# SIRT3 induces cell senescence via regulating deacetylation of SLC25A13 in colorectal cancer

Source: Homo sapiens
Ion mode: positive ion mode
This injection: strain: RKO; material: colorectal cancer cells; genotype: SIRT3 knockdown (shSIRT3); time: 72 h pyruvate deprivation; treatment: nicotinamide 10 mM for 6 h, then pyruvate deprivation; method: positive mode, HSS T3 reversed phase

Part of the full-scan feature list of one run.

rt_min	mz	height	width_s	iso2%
2.57	129.0541	1.1e6	5	-
2.57	123.0636	7.4e5	10	-
2.57	194.1167	7.0e5	48	-
2.57	338.0728	6.6e5	7	-
2.57	221.0578	5.3e5	6	-
2.57	444.1265	4.2e5	4	-
2.57	109.0758	3.7e5	4	-
2.57	95.0604	3.2e5	8	-
2.57	288.2013	3.2e5	5	-
2.57	191.9706	3.0e5	12	-
2.59	124.0519	4.6e6	5	-
2.59	123.0986	1.4e6	9	-
2.59	380.1292	6.0e5	12	-
2.59	174.0378	5.4e5	5	-
2.59	247.1272	3.0e5	4	-
2.60	79.0417	1.3e6	8	-
2.60	146.9607	7.3e5	14	-
2.60	373.1024	6.5e5	16	-
2.60	245.0756	5.7e5	11	-
2.60	142.0857	5.7e5	12	-
2.62	80.0497	4.7e6	11	-
2.62	96.0444	3.0e6	8	-
2.62	406.1432	4.0e5	6	-
2.62	310.0756	3.4e5	5	-
2.63	118.0860	4.6e6	21	-
2.63	122.0598	8.3e5	53	-
2.63	288.0937	8.2e5	13	-
2.63	118.0496	7.7e5	130	-
2.63	115.0752	5.7e5	28	-
2.63	78.0340	4.4e5	6	-
2.63	153.0902	3.6e5	5	-
2.65	138.0422	4.6e6	5	-
2.65	142.0492	5.6e5	14	-
2.65	239.1476	4.2e5	7	-
2.65	254.5875	3.4e5	7	-
2.65	105.0447	3.2e5	11	-
2.66	102.0913	4.0e6	59	-
2.66	113.0230	9.7e5	11	-
2.66	116.1068	6.2e5	20	-
2.66	149.0814	3.8e5	9	-
2.66	196.0020	3.2e5	7	-
2.68	461.0792	5.1e5	11	-
2.68	169.0851	3.3e5	20	-
2.68	103.0502	3.2e5	12	-
2.69	137.0393	3.2e6	8	-
2.69	99.5312	4.8e5	15	-
2.69	174.0754	4.5e5	5	-
2.69	90.5260	4.2e5	15	-
2.69	256.2622	4.2e5	26	-
2.69	215.1380	3.9e5	7	-
2.69	168.0759	3.0e5	17	-
2.69	200.0906	2.9e5	16	-
2.70	99.0441	2.4e6	60	-
2.70	140.0698	6.9e5	21	-
2.70	181.9500	4.4e5	21	-
2.70	125.0705	4.3e5	19	-
2.70	151.0957	3.7e5	15	-
2.70	147.0645	3.7e5	16	-
2.70	175.1069	3.3e5	5	-
2.70	187.0956	3.1e5	35	-
2.72	364.1343	2.1e6	9	-
2.72	228.0967	1.3e6	9	-
2.72	222.1113	6.9e5	44	-
2.72	244.1280	5.1e5	19	-
2.72	173.1165	3.9e5	14	-
2.73	81.0702	4.8e6	7	-
2.73	88.0759	1.9e6	53	-
2.73	141.0539	4.8e5	56	-
2.73	143.9583	3.9e5	4	-
2.73	372.0994	3.2e5	14	-
2.75	182.9843	9.3e5	24	-
2.75	308.5811	4.2e5	6	-
2.75	229.1535	3.2e5	10	-
2.75	215.1632	3.2e5	8	-
2.75	125.9857	2.9e5	11	-
2.76	175.0008	4.0e6	27	-
2.76	102.0549	3.5e6	6	-
2.76	90.9478	2.8e6	44	-
2.76	182.1028	1.9e6	32	-
2.76	80.0498	1.7e6	7	-
2.76	520.0971	1.3e6	20	-
2.76	110.0347	1.3e6	9	-
2.76	152.0312	1.3e6	12	-
2.76	311.0384	1.0e6	9	-
2.76	200.9714	9.2e5	4	-
2.76	424.0997	9.0e5	29	-
2.76	223.9873	5.8e5	4	-
2.76	188.0909	4.1e5	16	-
2.76	296.0614	3.6e5	6	-
2.76	277.1017	3.3e5	10	-
2.76	176.9989	2.9e5	7	-
2.78	129.0541	1.1e6	16	-
2.78	279.1576	9.1e5	386	-
2.78	444.1271	5.6e5	9	-
2.78	195.1217	5.0e5	36	-
2.78	99.0553	4.5e5	19	-
2.78	271.2253	4.5e5	4	-
2.78	118.9671	3.7e5	40	-
2.78	269.2096	3.5e5	13	-
2.78	241.0782	3.2e5	5	-
